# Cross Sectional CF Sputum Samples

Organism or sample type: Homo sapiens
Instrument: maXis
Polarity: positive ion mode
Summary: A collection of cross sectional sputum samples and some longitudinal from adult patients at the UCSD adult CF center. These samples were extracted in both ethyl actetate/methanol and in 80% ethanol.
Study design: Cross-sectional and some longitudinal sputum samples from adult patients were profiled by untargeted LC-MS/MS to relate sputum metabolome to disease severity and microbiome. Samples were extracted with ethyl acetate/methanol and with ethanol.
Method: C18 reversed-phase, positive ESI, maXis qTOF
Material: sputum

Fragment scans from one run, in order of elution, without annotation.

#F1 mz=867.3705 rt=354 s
mz 132.0746 intensity 8 / mz 137.0670 intensity 10 / mz 234.8495 intensity 8 / mz 289.1907 intensity 11 / mz 317.7178 intensity 8 / mz 359.0907 intensity 9 / mz 390.9568 intensity 9 / mz 393.3149 intensity 9 / mz 424.3441 intensity 9 / mz 437.1945 intensity 13 / mz 438.2070 intensity 8 / mz 445.8427 intensity 9 / mz 453.1660 intensity 100 / mz 453.3286 intensity 8 / mz 454.1814 intensity 49 / mz 455.1653 intensity 17 / mz 456.1658 intensity 10 / mz 456.2071 intensity 8 / mz 480.8351 intensity 9 / mz 493.3389 intensity 8 / mz 691.4233 intensity 10 / mz 722.0948 intensity 8

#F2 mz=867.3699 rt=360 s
mz 109.1031 intensity 1 / mz 170.0406 intensity 1 / mz 237.8658 intensity 1 / mz 294.1166 intensity 2 / mz 295.2393 intensity 1 / mz 334.0375 intensity 1 / mz 359.1481 intensity 1 / mz 378.4525 intensity 1 / mz 420.8864 intensity 1 / mz 423.3574 intensity 1 / mz 435.8210 intensity 1 / mz 437.1978 intensity 4 / mz 453.1680 intensity 100 / mz 453.3059 intensity 1 / mz 454.1699 intensity 19 / mz 454.2296 intensity 2 / mz 455.1674 intensity 10 / mz 455.2419 intensity 2 / mz 456.1738 intensity 1 / mz 472.2036 intensity 1 / mz 571.0757 intensity 1 / mz 774.8621 intensity 1

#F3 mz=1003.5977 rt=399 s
mz 104.1059 intensity 6 / mz 164.0037 intensity 6 / mz 167.1397 intensity 6 / mz 187.1067 intensity 7 / mz 308.2960 intensity 10 / mz 326.1646 intensity 6 / mz 339.2358 intensity 9 / mz 339.2921 intensity 100 / mz 339.3484 intensity 6 / mz 340.2939 intensity 7 / mz 340.3388 intensity 7 / mz 341.2839 intensity 7 / mz 342.2907 intensity 6 / mz 480.3077 intensity 37 / mz 480.3606 intensity 6 / mz 481.3168 intensity 8 / mz 482.3280 intensity 13 / mz 496.3368 intensity 14 / mz 518.3167 intensity 34 / mz 519.3142 intensity 7 / mz 524.2657 intensity 17 / mz 524.3950 intensity 7

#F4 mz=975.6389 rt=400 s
mz 104.1042 intensity 8 / mz 184.0732 intensity 25 / mz 185.0719 intensity 12 / mz 313.2728 intensity 7 / mz 339.1333 intensity 9 / mz 383.7234 intensity 9 / mz 449.9495 intensity 7 / mz 453.4309 intensity 7 / mz 478.3306 intensity 9 / mz 496.3397 intensity 100 / mz 497.3425 intensity 54 / mz 498.3469 intensity 9 / mz 502.2990 intensity 8 / mz 518.3142 intensity 12 / mz 519.3475 intensity 7 / mz 544.3376 intensity 7 / mz 544.3984 intensity 9 / mz 749.3679 intensity 7 / mz 752.2603 intensity 8 / mz 837.2854 intensity 7 / mz 841.2822 intensity 7 / mz 887.3543 intensity 8

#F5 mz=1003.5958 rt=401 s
mz 55.9464 intensity 8 / mz 111.1120 intensity 10 / mz 163.9450 intensity 10 / mz 184.0709 intensity 53 / mz 236.1248 intensity 9 / mz 301.8068 intensity 9 / mz 339.2899 intensity 76 / mz 340.2938 intensity 21 / mz 389.9868 intensity 8 / mz 436.1537 intensity 9 / mz 480.3098 intensity 37 / mz 481.3086 intensity 15 / mz 485.2623 intensity 9 / mz 496.3507 intensity 16 / mz 499.2470 intensity 8 / mz 519.3330 intensity 10 / mz 522.3555 intensity 100 / mz 522.4889 intensity 8 / mz 523.3612 intensity 39 / mz 524.2781 intensity 10 / mz 544.3374 intensity 12 / mz 545.3301 intensity 13

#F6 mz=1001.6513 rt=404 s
mz 104.1079 intensity 4 / mz 107.0553 intensity 4 / mz 146.9782 intensity 4 / mz 184.0704 intensity 38 / mz 184.1014 intensity 4 / mz 340.2800 intensity 5 / mz 394.3332 intensity 3 / mz 462.2963 intensity 7 / mz 480.3093 intensity 12 / mz 481.3132 intensity 7 / mz 485.2697 intensity 4 / mz 485.3293 intensity 4 / mz 491.6983 intensity 4 / mz 492.3598 intensity 4 / mz 504.3587 intensity 7 / mz 522.3562 intensity 100 / mz 522.4573 intensity 4 / mz 523.3630 intensity 30 / mz 524.3677 intensity 9 / mz 544.3365 intensity 19 / mz 545.3469 intensity 7 / mz 568.2873 intensity 4

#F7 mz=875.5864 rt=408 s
mz 140.0739 intensity 11 / mz 155.0135 intensity 10 / mz 156.0151 intensity 10 / mz 160.0358 intensity 9 / mz 184.0719 intensity 11 / mz 199.0771 intensity 10 / mz 244.1306 intensity 11 / mz 258.0941 intensity 10 / mz 277.1120 intensity 11 / mz 278.0393 intensity 10 / mz 366.1517 intensity 11 / mz 417.2281 intensity 11 / mz 423.7094 intensity 10 / mz 438.2988 intensity 100 / mz 439.3026 intensity 46 / mz 441.2288 intensity 10 / mz 508.7838 intensity 13 / mz 519.3622 intensity 10 / mz 523.9935 intensity 10 / mz 544.3379 intensity 25 / mz 545.3494 intensity 13 / mz 698.2141 intensity 10

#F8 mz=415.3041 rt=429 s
mz 83.0539 intensity 21 / mz 91.0576 intensity 21 / mz 119.0860 intensity 21 / mz 121.0672 intensity 19 / mz 133.0635 intensity 20 / mz 135.0845 intensity 15 / mz 161.8190 intensity 11 / mz 177.0696 intensity 16 / mz 189.0095 intensity 13 / mz 195.1033 intensity 18 / mz 206.0372 intensity 19 / mz 206.1257 intensity 18 / mz 228.9256 intensity 16 / mz 248.0697 intensity 9 / mz 303.1865 intensity 10 / mz 306.2507 intensity 10 / mz 318.8176 intensity 14 / mz 355.6724 intensity 11 / mz 361.2163 intensity 22 / mz 385.2044 intensity 17 / mz 413.3073 intensity 18 / mz 415.3056 intensity 100

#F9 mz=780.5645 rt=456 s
mz 81.9200 intensity 8 / mz 147.1030 intensity 9 / mz 164.9979 intensity 9 / mz 184.0713 intensity 100 / mz 215.1790 intensity 9 / mz 216.9264 intensity 9 / mz 249.0003 intensity 8 / mz 330.7723 intensity 9 / mz 334.0161 intensity 9 / mz 383.0146 intensity 8 / mz 445.2428 intensity 8 / mz 449.2578 intensity 8 / mz 453.9004 intensity 8 / mz 473.3020 intensity 10 / mz 473.3323 intensity 10 / mz 528.5361 intensity 10 / mz 533.3870 intensity 8 / mz 540.4763 intensity 9 / mz 542.3496 intensity 8 / mz 597.4791 intensity 9 / mz 699.2288 intensity 8 / mz 724.4902 intensity 10

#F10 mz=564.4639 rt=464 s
mz 88.0767 intensity 8 / mz 129.1012 intensity 8 / mz 135.0083 intensity 8 / mz 161.0966 intensity 10 / mz 166.0953 intensity 10 / mz 207.0401 intensity 8 / mz 221.1119 intensity 12 / mz 235.1302 intensity 8 / mz 237.1341 intensity 9 / mz 242.8778 intensity 8 / mz 265.1408 intensity 16 / mz 267.2671 intensity 8 / mz 270.2782 intensity 59 / mz 271.2829 intensity 28 / mz 300.9753 intensity 9 / mz 321.2063 intensity 36 / mz 335.0709 intensity 9 / mz 440.6744 intensity 8 / mz 547.4609 intensity 9 / mz 548.4738 intensity 8 / mz 562.5767 intensity 9 / mz 564.4630 intensity 100

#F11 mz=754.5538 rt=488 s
mz 117.0674 intensity 13 / mz 122.1039 intensity 12 / mz 147.9844 intensity 12 / mz 184.0723 intensity 100 / mz 204.1808 intensity 12 / mz 207.1685 intensity 15 / mz 280.2815 intensity 13 / mz 303.9621 intensity 14 / mz 359.0656 intensity 15 / mz 362.2666 intensity 18 / mz 364.2822 intensity 13 / mz 365.3117 intensity 13 / mz 389.2999 intensity 19 / mz 462.2223 intensity 17 / mz 496.6916 intensity 16 / mz 514.4496 intensity 14 / mz 611.5364 intensity 28 / mz 617.5627 intensity 13 / mz 694.6105 intensity 14 / mz 695.0925 intensity 14 / mz 695.4481 intensity 13 / mz 754.5510 intensity 14

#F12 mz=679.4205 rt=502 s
mz 90.9790 intensity 4 / mz 107.0491 intensity 5 / mz 125.0041 intensity 3 / mz 160.0360 intensity 3 / mz 184.0718 intensity 30 / mz 185.0689 intensity 3 / mz 232.9100 intensity 3 / mz 267.1218 intensity 4 / mz 324.1874 intensity 7 / mz 325.1993 intensity 4 / mz 337.1043 intensity 5 / mz 349.2095 intensity 14 / mz 350.2135 intensity 10 / mz 369.1406 intensity 4 / mz 369.3659 intensity 4 / mz 418.4314 intensity 4 / mz 432.2475 intensity 3 / mz 520.5460 intensity 4 / mz 605.5337 intensity 4 / mz 608.3939 intensity 4 / mz 677.7571 intensity 4 / mz 679.4217 intensity 100

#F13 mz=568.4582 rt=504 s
mz 88.0731 intensity 11 / mz 110.0939 intensity 11 / mz 125.0964 intensity 13 / mz 129.1056 intensity 12 / mz 142.0668 intensity 12 / mz 173.1344 intensity 13 / mz 181.0977 intensity 14 / mz 197.0776 intensity 29 / mz 212.1136 intensity 17 / mz 214.0840 intensity 12 / mz 258.2764 intensity 12 / mz 286.1496 intensity 12 / mz 297.1715 intensity 27 / mz 298.3098 intensity 100 / mz 298.3566 intensity 14 / mz 299.3039 intensity 23 / mz 310.3090 intensity 13 / mz 349.6916 intensity 13 / mz 439.1689 intensity 11 / mz 491.1781 intensity 25 / mz 508.1344 intensity 18 / mz 568.4593 intensity 37

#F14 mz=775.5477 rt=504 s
mz 109.1006 intensity 5 / mz 124.9986 intensity 4 / mz 131.0856 intensity 3 / mz 132.0907 intensity 3 / mz 133.0925 intensity 3 / mz 151.1107 intensity 3 / mz 154.9939 intensity 4 / mz 184.0721 intensity 100 / mz 185.0778 intensity 7 / mz 186.1805 intensity 3 / mz 211.1448 intensity 4 / mz 274.8468 intensity 3 / mz 354.2762 intensity 4 / mz 359.2579 intensity 3 / mz 385.2750 intensity 24 / mz 386.2790 intensity 11 / mz 390.2749 intensity 12 / mz 634.5233 intensity 3 / mz 652.4657 intensity 3 / mz 771.5499 intensity 3 / mz 772.6118 intensity 4 / mz 773.6293 intensity 6

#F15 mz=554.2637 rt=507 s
mz 119.0851 intensity 9 / mz 121.0941 intensity 10 / mz 154.0524 intensity 8 / mz 199.0970 intensity 7 / mz 200.0603 intensity 8 / mz 213.1456 intensity 8 / mz 224.0015 intensity 7 / mz 259.0982 intensity 8 / mz 266.1923 intensity 7 / mz 271.1650 intensity 7 / mz 298.3013 intensity 7 / mz 312.2917 intensity 7 / mz 317.0665 intensity 7 / mz 351.8734 intensity 7 / mz 390.4818 intensity 7 / mz 419.1883 intensity 20 / mz 420.1867 intensity 9 / mz 435.9296 intensity 7 / mz 528.4449 intensity 7 / mz 547.0265 intensity 7 / mz 552.1996 intensity 7 / mz 554.2597 intensity 100

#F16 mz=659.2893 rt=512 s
mz 104.1079 intensity 5 / mz 124.0890 intensity 5 / mz 176.0746 intensity 5 / mz 184.0720 intensity 5 / mz 191.0099 intensity 4 / mz 202.8961 intensity 5 / mz 215.1412 intensity 6 / mz 259.1580 intensity 7 / mz 396.1115 intensity 4 / mz 420.9646 intensity 4 / mz 509.3990 intensity 6 / mz 526.1078 intensity 6 / mz 540.5551 intensity 5 / mz 582.2458 intensity 6 / mz 583.2474 intensity 9 / mz 584.2686 intensity 5 / mz 584.6432 intensity 5 / mz 609.2180 intensity 5 / mz 630.2747 intensity 5 / mz 639.3135 intensity 8 / mz 640.3024 intensity 7 / mz 659.2894 intensity 100

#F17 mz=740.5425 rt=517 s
mz 87.1039 intensity 9 / mz 109.1013 intensity 8 / mz 146.9819 intensity 13 / mz 165.9980 intensity 8 / mz 184.0722 intensity 100 / mz 185.0726 intensity 8 / mz 195.0015 intensity 9 / mz 265.1135 intensity 9 / mz 301.0927 intensity 9 / mz 310.8322 intensity 9 / mz 323.0486 intensity 8 / mz 364.1657 intensity 8 / mz 535.5272 intensity 10 / mz 554.4895 intensity 14 / mz 555.4843 intensity 10 / mz 558.4897 intensity 10 / mz 599.5049 intensity 29 / mz 601.5046 intensity 13 / mz 601.5164 intensity 11 / mz 681.4926 intensity 19 / mz 683.5092 intensity 17 / mz 740.5505 intensity 15

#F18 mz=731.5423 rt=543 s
mz 165.9393 intensity 4 / mz 183.1068 intensity 5 / mz 183.8931 intensity 4 / mz 184.0724 intensity 100 / mz 185.0753 intensity 11 / mz 186.0788 intensity 7 / mz 338.2687 intensity 4 / mz 339.2835 intensity 11 / mz 466.3398 intensity 4 / mz 471.7732 intensity 4 / mz 471.8077 intensity 5 / mz 544.4843 intensity 5 / mz 588.5472 intensity 7 / mz 667.4908 intensity 5 / mz 668.4910 intensity 10 / mz 669.4971 intensity 10 / mz 704.6128 intensity 6 / mz 715.5197 intensity 4 / mz 727.5673 intensity 20 / mz 728.5699 intensity 8 / mz 729.5648 intensity 12 / mz 731.5462 intensity 14

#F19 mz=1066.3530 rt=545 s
mz 104.1060 intensity 13 / mz 184.0719 intensity 84 / mz 185.0757 intensity 13 / mz 278.9988 intensity 14 / mz 337.1084 intensity 12 / mz 356.1940 intensity 11 / mz 455.2235 intensity 11 / mz 575.9713 intensity 10 / mz 668.7036 intensity 11 / mz 690.5781 intensity 10 / mz 703.5786 intensity 93 / mz 704.5822 intensity 59 / mz 722.7160 intensity 10 / mz 725.5579 intensity 100 / mz 726.5648 intensity 28 / mz 728.5422 intensity 10 / mz 780.5909 intensity 11 / mz 783.5040 intensity 11 / mz 794.5798 intensity 14 / mz 795.5355 intensity 11 / mz 1003.6146 intensity 12 / mz 1029.8049 intensity 11

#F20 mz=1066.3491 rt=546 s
mz 184.0727 intensity 60 / mz 185.0755 intensity 9 / mz 667.5209 intensity 12 / mz 703.5753 intensity 100 / mz 703.6884 intensity 11 / mz 704.5807 intensity 33 / mz 704.6827 intensity 10 / mz 705.5935 intensity 11 / mz 706.4703 intensity 9 / mz 706.5919 intensity 11 / mz 725.3951 intensity 13 / mz 725.5576 intensity 69 / mz 725.7431 intensity 14 / mz 726.5615 intensity 49 / mz 727.5436 intensity 10 / mz 768.5848 intensity 12 / mz 780.5734 intensity 10 / mz 794.5452 intensity 10 / mz 808.5675 intensity 10 / mz 835.6693 intensity 10 / mz 863.5740 intensity 10 / mz 914.3153 intensity 10

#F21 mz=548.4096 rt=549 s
mz 98.9802 intensity 18 / mz 111.1183 intensity 10 / mz 149.1378 intensity 10 / mz 155.0113 intensity 20 / mz 160.1190 intensity 9 / mz 173.0219 intensity 10 / mz 198.0437 intensity 12 / mz 209.2052 intensity 8 / mz 210.2215 intensity 12 / mz 250.2536 intensity 16 / mz 308.0205 intensity 12 / mz 376.3965 intensity 100 / mz 376.4454 intensity 11 / mz 377.2745 intensity 9 / mz 377.3960 intensity 34 / mz 377.4478 intensity 9 / mz 378.4018 intensity 10 / mz 394.4079 intensity 41 / mz 395.4162 intensity 10 / mz 530.4026 intensity 19 / mz 546.4952 intensity 13 / mz 548.4033 intensity 31

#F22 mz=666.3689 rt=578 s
mz 103.0739 intensity 13 / mz 197.1297 intensity 15 / mz 213.1627 intensity 15 / mz 215.1477 intensity 15 / mz 263.9975 intensity 13 / mz 264.2818 intensity 14 / mz 271.2032 intensity 18 / mz 272.2326 intensity 16 / mz 279.1141 intensity 34 / mz 280.1169 intensity 15 / mz 335.1786 intensity 30 / mz 336.1870 intensity 17 / mz 339.0449 intensity 14 / mz 453.1208 intensity 20 / mz 454.1351 intensity 15 / mz 509.1830 intensity 26 / mz 510.1997 intensity 28 / mz 565.2514 intensity 34 / mz 566.2494 intensity 15 / mz 621.3078 intensity 100 / mz 622.3174 intensity 61 / mz 623.3159 intensity 14

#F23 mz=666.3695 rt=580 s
mz 106.0642 intensity 20 / mz 195.0977 intensity 20 / mz 267.1207 intensity 16 / mz 271.2034 intensity 22 / mz 272.2035 intensity 28 / mz 279.1133 intensity 16 / mz 284.2830 intensity 24 / mz 335.1741 intensity 18 / mz 336.1852 intensity 35 / mz 433.1515 intensity 26 / mz 453.1211 intensity 21 / mz 465.5195 intensity 17 / mz 509.1867 intensity 27 / mz 510.1949 intensity 37 / mz 511.1863 intensity 17 / mz 523.7440 intensity 23 / mz 565.2385 intensity 19 / mz 621.3067 intensity 100 / mz 622.3093 intensity 82 / mz 623.3138 intensity 22 / mz 663.5005 intensity 18 / mz 666.3712 intensity 17

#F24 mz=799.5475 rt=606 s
mz 109.0621 intensity 16 / mz 120.9657 intensity 42 / mz 124.9987 intensity 17 / mz 130.8441 intensity 19 / mz 145.9921 intensity 17 / mz 146.9771 intensity 16 / mz 163.1444 intensity 16 / mz 164.0083 intensity 38 / mz 184.0709 intensity 100 / mz 330.2452 intensity 17 / mz 419.2618 intensity 17 / mz 463.2180 intensity 18 / mz 621.4843 intensity 16 / mz 632.7531 intensity 17 / mz 657.5225 intensity 19 / mz 676.5453 intensity 18 / mz 755.5046 intensity 30 / mz 756.4965 intensity 25 / mz 795.5092 intensity 40 / mz 796.5221 intensity 32 / mz 797.5159 intensity 18 / mz 799.5472 intensity 41

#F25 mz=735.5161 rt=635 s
mz 86.0976 intensity 13 / mz 92.0688 intensity 13 / mz 134.0147 intensity 15 / mz 164.0087 intensity 23 / mz 177.0910 intensity 13 / mz 184.0744 intensity 100 / mz 193.1453 intensity 14 / mz 219.1430 intensity 13 / mz 253.1049 intensity 15 / mz 264.1338 intensity 13 / mz 271.2579 intensity 15 / mz 299.1848 intensity 14 / mz 325.2858 intensity 15 / mz 328.8486 intensity 13 / mz 383.2544 intensity 16 / mz 385.2400 intensity 15 / mz 415.2175 intensity 13 / mz 601.5055 intensity 15 / mz 637.3370 intensity 14 / mz 667.5251 intensity 76 / mz 667.6708 intensity 17 / mz 668.5305 intensity 60

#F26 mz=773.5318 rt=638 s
mz 79.0579 intensity 11 / mz 120.9641 intensity 12 / mz 125.1365 intensity 10 / mz 129.0547 intensity 12 / mz 131.0533 intensity 11 / mz 151.8326 intensity 11 / mz 163.1459 intensity 13 / mz 164.0081 intensity 24 / mz 165.0058 intensity 23 / mz 183.8579 intensity 11 / mz 184.0732 intensity 100 / mz 185.0718 intensity 14 / mz 357.3128 intensity 14 / mz 361.2783 intensity 17 / mz 362.2805 intensity 16 / mz 373.1391 intensity 10 / mz 463.2211 intensity 16 / mz 609.5226 intensity 17 / mz 729.4791 intensity 25 / mz 730.4836 intensity 26 / mz 770.5188 intensity 13 / mz 771.5418 intensity 12

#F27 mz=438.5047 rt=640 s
mz 120.0021 intensity 11 / mz 134.9989 intensity 12 / mz 142.0644 intensity 15 / mz 147.0090 intensity 16 / mz 149.0188 intensity 10 / mz 152.0064 intensity 12 / mz 152.0701 intensity 15 / mz 158.9648 intensity 12 / mz 172.0374 intensity 10 / mz 176.0605 intensity 22 / mz 178.9128 intensity 10 / mz 182.1232 intensity 13 / mz 190.0192 intensity 12 / mz 222.1012 intensity 12 / mz 244.1121 intensity 10 / mz 255.0596 intensity 11 / mz 303.1482 intensity 11 / mz 323.9063 intensity 11 / mz 331.1412 intensity 13 / mz 397.7946 intensity 11 / mz 436.3363 intensity 11 / mz 438.5045 intensity 100

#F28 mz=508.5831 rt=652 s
mz 119.9455 intensity 3 / mz 149.0358 intensity 4 / mz 151.0349 intensity 3 / mz 184.8868 intensity 6 / mz 188.0323 intensity 3 / mz 189.0204 intensity 3 / mz 207.1029 intensity 3 / mz 216.9176 intensity 3 / mz 236.0057 intensity 4 / mz 254.2798 intensity 5 / mz 257.3061 intensity 3 / mz 270.3178 intensity 6 / mz 282.2721 intensity 3 / mz 283.0140 intensity 4 / mz 317.8208 intensity 3 / mz 330.2411 intensity 4 / mz 357.3050 intensity 4 / mz 361.1783 intensity 3 / mz 365.1942 intensity 3 / mz 460.5231 intensity 4 / mz 502.1295 intensity 4 / mz 508.5836 intensity 100

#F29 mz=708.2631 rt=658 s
mz 184.0734 intensity 22 / mz 185.0772 intensity 7 / mz 317.0331 intensity 7 / mz 333.0628 intensity 8 / mz 399.0707 intensity 7 / mz 495.2606 intensity 7 / mz 551.3265 intensity 13 / mz 552.3308 intensity 8 / mz 607.3870 intensity 14 / mz 608.3811 intensity 7 / mz 651.2013 intensity 9 / mz 663.4406 intensity 16 / mz 667.2382 intensity 100 / mz 667.3272 intensity 9 / mz 668.2404 intensity 56 / mz 669.2334 intensity 62 / mz 669.3398 intensity 9 / mz 670.2325 intensity 30 / mz 671.2012 intensity 9 / mz 685.2440 intensity 25 / mz 686.2505 intensity 7 / mz 708.2676 intensity 7

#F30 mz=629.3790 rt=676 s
mz 118.0940 intensity 11 / mz 135.0019 intensity 12 / mz 148.9395 intensity 11 / mz 148.9661 intensity 13 / mz 157.1254 intensity 16 / mz 164.9195 intensity 11 / mz 190.0195 intensity 12 / mz 218.9259 intensity 11 / mz 242.9809 intensity 15 / mz 249.0862 intensity 14 / mz 260.9200 intensity 13 / mz 266.8393 intensity 14 / mz 270.9695 intensity 14 / mz 274.8744 intensity 11 / mz 291.2140 intensity 12 / mz 312.8519 intensity 12 / mz 435.2511 intensity 11 / mz 497.2639 intensity 12 / mz 516.4607 intensity 11 / mz 613.3541 intensity 11 / mz 626.6677 intensity 11 / mz 629.3781 intensity 100
